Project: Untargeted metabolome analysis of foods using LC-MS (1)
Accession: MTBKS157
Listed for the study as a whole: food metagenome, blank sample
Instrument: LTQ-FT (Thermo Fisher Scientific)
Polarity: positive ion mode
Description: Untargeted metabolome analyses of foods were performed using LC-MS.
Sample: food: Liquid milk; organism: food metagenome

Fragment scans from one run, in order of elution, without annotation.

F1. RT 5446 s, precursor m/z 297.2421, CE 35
strong (>30%): 279.239
medium (5-30%): 197.016 237.116 239.131

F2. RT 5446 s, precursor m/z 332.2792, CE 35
strong (>30%): 221.188 223.171 243.256 300.920 314.275 315.068
medium (5-30%): 123.087 134.975 148.970 161.000 194.950 203.230 208.850 227.163 236.836 279.271 283.257 317.292

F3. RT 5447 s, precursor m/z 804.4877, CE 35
strong (>30%): 786.759 787.400
medium (5-30%): 353.263 359.152 416.689 452.204 537.321 743.360 785.362
weak (<5%): 327.190 683.445

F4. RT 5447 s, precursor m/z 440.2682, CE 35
strong (>30%): 422.243
medium (5-30%): 130.900 163.148 228.052 241.299 276.908 353.308 365.442 367.003 380.152 383.260
weak (<5%): 158.919 395.054

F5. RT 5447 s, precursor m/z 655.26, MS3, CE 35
strong (>30%): 551.380
medium (5-30%): 249.294 269.225 275.017 329.236 357.339 373.234 401.397 403.095 507.150 567.140 611.470
weak (<5%): 251.492 447.288

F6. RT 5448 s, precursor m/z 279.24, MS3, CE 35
strong (>30%): 221.163 243.243 261.285
medium (5-30%): 97.078 108.997 122.948 139.057 147.092 155.023 165.092 168.610 183.113 187.245 195.344 201.287 203.367 219.316 237.248

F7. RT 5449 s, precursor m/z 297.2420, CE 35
strong (>30%): 279.246
medium (5-30%): 197.173 237.073 239.194

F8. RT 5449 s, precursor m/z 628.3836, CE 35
strong (>30%): 611.261 612.335
medium (5-30%): 507.166 508.323

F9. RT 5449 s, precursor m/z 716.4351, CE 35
strong (>30%): 699.240 700.312
medium (5-30%): 596.422
weak (<5%): 280.287 595.542 656.148

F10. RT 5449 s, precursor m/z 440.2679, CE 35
strong (>30%): 339.309 422.300
medium (5-30%): 141.026 144.964 146.907 212.912 256.998 264.979 281.330 357.301 369.414 373.344 386.931 391.245 394.370 404.041 405.145 423.792

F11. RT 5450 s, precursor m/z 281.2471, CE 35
strong (>30%): 239.297 263.079
medium (5-30%): 125.112 127.103 133.047 147.108 151.151 155.015 161.123 169.216 183.028 185.233 197.056 211.240
weak (<5%): 206.994

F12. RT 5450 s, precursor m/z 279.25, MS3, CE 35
strong (>30%): 85.103 121.122 149.119 183.116 191.326 203.071 221.249 243.360 261.302
medium (5-30%): 95.071 139.152 144.827 155.129 169.082 173.131 179.385 233.224 237.287

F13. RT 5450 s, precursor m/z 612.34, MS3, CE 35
strong (>30%): 226.200 337.276 445.280 507.404 568.636
medium (5-30%): 262.952 309.298 313.300 508.320

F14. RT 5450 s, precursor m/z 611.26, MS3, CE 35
strong (>30%): 507.223
medium (5-30%): 207.968 225.154 226.826 249.291 313.330 356.789 358.945 373.359 401.443 403.155 419.263 593.271

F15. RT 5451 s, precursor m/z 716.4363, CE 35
strong (>30%): 699.243
medium (5-30%): 595.424
weak (<5%): 416.902

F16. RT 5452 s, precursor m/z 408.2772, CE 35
strong (>30%): 204.211 318.739 359.356 367.216
medium (5-30%): 146.917 187.093 211.044 217.112 246.102 250.851 267.294 297.255 313.314 328.835 357.195 372.679

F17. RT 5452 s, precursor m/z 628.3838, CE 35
strong (>30%): 611.196 612.304
medium (5-30%): 507.164
weak (<5%): 508.269

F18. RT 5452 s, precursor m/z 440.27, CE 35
strong (>30%): 148.819 192.877 198.839 339.249 396.275 404.271 405.124 421.936 431.269 432.760
medium (5-30%): 169.104 191.218 216.018 237.986 327.085 406.444 421.210 423.104

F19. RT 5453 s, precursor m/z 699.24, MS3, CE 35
strong (>30%): 313.084 373.241 491.195 595.282 655.056
medium (5-30%): 225.363 251.230 269.103 271.220 279.252 308.861 311.389 329.360 353.296 416.965 463.487 507.607 681.285

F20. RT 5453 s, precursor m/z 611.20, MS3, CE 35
strong (>30%): 507.253
medium (5-30%): 225.210 276.854 309.098 312.900 315.234 373.393 400.812 403.112 417.124 419.297 463.190 593.183
weak (<5%): 268.968 295.093 372.742

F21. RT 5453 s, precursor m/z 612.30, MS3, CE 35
strong (>30%): 507.165 508.240
medium (5-30%): 220.731 225.156 237.069 269.514 301.245 327.214 355.122 373.158 374.298 401.276 404.343 416.984 462.545 463.161 464.486 522.353

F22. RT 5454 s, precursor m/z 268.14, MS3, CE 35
strong (>30%): 212.068
medium (5-30%): 252.135

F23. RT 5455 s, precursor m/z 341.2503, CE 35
strong (>30%): 323.286
medium (5-30%): 187.094 305.320

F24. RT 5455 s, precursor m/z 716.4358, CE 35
strong (>30%): 699.290
medium (5-30%): 505.059 592.798 595.253
weak (<5%): 312.886 611.464

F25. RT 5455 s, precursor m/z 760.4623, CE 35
strong (>30%): 743.259
medium (5-30%): 308.821 313.156 649.275 681.340 699.543
weak (<5%): 331.036 655.532

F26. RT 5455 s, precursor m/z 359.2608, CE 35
strong (>30%): 341.269
medium (5-30%): 251.294 265.325

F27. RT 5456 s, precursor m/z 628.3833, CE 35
strong (>30%): 611.213 612.322
medium (5-30%): 420.056 507.336

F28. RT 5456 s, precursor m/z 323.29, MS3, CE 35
strong (>30%): 169.098 305.390
medium (5-30%): 136.817 150.926 165.157 205.178 211.270 225.119 245.633 246.955 265.239 287.126 295.339 303.320
weak (<5%): 194.903

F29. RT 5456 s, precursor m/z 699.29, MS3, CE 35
strong (>30%): 220.667 225.254 265.017 313.346 329.281 373.167 463.247 551.409 594.749 595.392
medium (5-30%): 403.054 445.568

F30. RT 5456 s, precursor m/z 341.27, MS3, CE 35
strong (>30%): 134.991 159.328 233.124 251.184 255.034 323.125
medium (5-30%): 108.908 121.166 147.116 149.074 173.000 177.200 229.151 247.429 257.345 275.081 287.492 310.998

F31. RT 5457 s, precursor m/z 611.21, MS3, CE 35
strong (>30%): 251.103 279.047 373.438 507.279
medium (5-30%): 225.125 391.977

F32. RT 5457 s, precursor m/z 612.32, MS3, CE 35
strong (>30%): 507.228 508.238
medium (5-30%): 225.214 250.620 313.071 313.944 315.347 373.917 416.859 418.367 489.253 567.389
weak (<5%): 270.884 330.137 419.221

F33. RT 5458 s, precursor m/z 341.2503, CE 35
strong (>30%): 323.346
medium (5-30%): 305.220

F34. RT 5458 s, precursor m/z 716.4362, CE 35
strong (>30%): 699.404
medium (5-30%): 595.514 698.753
weak (<5%): 611.254 655.452

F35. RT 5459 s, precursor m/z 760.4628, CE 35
strong (>30%): 743.275
medium (5-30%): 639.205

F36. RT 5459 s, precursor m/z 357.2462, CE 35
strong (>30%): 251.236 341.305
medium (5-30%): 315.328
weak (<5%): 309.995

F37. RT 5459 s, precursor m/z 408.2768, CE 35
strong (>30%): 187.987 367.285 390.185
medium (5-30%): 130.016 145.080 207.182 221.160 250.853 323.146 327.255 349.247 371.159 382.172

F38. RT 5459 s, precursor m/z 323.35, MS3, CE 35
strong (>30%): 169.044 182.978 305.294
medium (5-30%): 105.087 116.863 120.981 135.041 138.973 143.007 155.206 193.310 205.177 224.898 238.949 253.026 267.412 277.355 295.279

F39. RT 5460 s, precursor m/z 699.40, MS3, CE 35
strong (>30%): 225.250 251.203 276.817 329.153 339.037 343.375 523.379 593.212 595.429
medium (5-30%): 223.325 237.207 297.045 313.150 373.283 401.084 403.215 507.408 663.085

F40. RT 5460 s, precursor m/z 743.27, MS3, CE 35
strong (>30%): 231.041 249.390 313.140 639.432

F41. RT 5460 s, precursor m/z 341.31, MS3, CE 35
strong (>30%): 233.132 251.356
medium (5-30%): 147.144 149.056 159.161 177.360 193.063 205.250 222.840 273.484 299.640 305.538 323.298

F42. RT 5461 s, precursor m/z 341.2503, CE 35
strong (>30%): 323.251
medium (5-30%): 247.213 305.183
weak (<5%): 169.117

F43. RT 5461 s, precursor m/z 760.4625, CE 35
strong (>30%): 743.322
medium (5-30%): 639.287 699.308
weak (<5%): 633.527 655.430

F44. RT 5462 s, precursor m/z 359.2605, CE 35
strong (>30%): 251.226 341.322
medium (5-30%): 265.183 315.301 323.333

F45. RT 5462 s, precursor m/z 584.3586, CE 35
strong (>30%): 567.224
medium (5-30%): 463.269

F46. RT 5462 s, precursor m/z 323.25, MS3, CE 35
strong (>30%): 169.000 183.025 245.181 295.263 305.281
medium (5-30%): 128.522 134.949 141.081 155.006 164.939 167.237 177.004 197.167 247.193 265.232 267.328 287.130 303.232

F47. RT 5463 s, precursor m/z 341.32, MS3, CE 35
strong (>30%): 151.252 158.987 186.762 233.258 247.061 251.245 259.699 323.404
medium (5-30%): 108.735 121.107 123.120 161.055 163.130 173.114 187.459 196.991 205.220 299.274

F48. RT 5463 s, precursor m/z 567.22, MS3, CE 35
strong (>30%): 269.008 359.212 373.294 463.202
medium (5-30%): 220.994 357.075 375.086 415.330 523.714

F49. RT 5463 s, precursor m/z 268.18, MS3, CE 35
strong (>30%): 212.007
medium (5-30%): 252.126

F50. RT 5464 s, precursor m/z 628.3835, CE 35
strong (>30%): 611.264
medium (5-30%): 507.258

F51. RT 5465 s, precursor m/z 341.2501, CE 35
strong (>30%): 325.321
medium (5-30%): 299.213 301.198
weak (<5%): 174.848 307.367

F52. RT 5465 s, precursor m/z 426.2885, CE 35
strong (>30%): 408.023
medium (5-30%): 149.049 160.026 180.932 204.052 260.894 280.998 335.971 339.375 346.054 351.919 357.064 366.243 372.869 380.380 385.847 403.243 408.745

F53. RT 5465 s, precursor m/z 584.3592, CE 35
strong (>30%): 567.213
medium (5-30%): 463.187

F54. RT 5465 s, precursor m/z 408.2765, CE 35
strong (>30%): 117.075 190.910 323.164 341.342 359.061 377.271 391.118
medium (5-30%): 271.194 319.160 329.913 340.307

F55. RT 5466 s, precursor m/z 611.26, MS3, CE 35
strong (>30%): 507.183
medium (5-30%): 225.031 251.177 311.075 355.393 373.239 403.156
weak (<5%): 312.977 400.871 401.535 419.209 463.457

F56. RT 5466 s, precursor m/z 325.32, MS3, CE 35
strong (>30%): 307.348
medium (5-30%): 111.015 151.152 155.055 165.225 169.228 199.149 247.330 297.372
weak (<5%): 279.272

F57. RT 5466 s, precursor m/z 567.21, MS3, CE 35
strong (>30%): 463.214
medium (5-30%): 165.153 177.075 223.250 225.151 250.890 253.310 277.525 313.325 357.055 359.270 372.997 417.428 479.144 552.156
weak (<5%): 209.331 271.379

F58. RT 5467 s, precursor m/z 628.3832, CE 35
strong (>30%): 611.196
medium (5-30%): 507.348

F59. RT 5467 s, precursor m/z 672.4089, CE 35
strong (>30%): 655.360
medium (5-30%): 373.332 549.382 551.267 653.152 654.744

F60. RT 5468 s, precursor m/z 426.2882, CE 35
strong (>30%): 357.117 391.362 407.896
medium (5-30%): 157.163 188.055 200.053 272.281 304.162 311.333 339.178 341.336 366.283 380.354 385.038 390.481 394.838 398.269 409.001
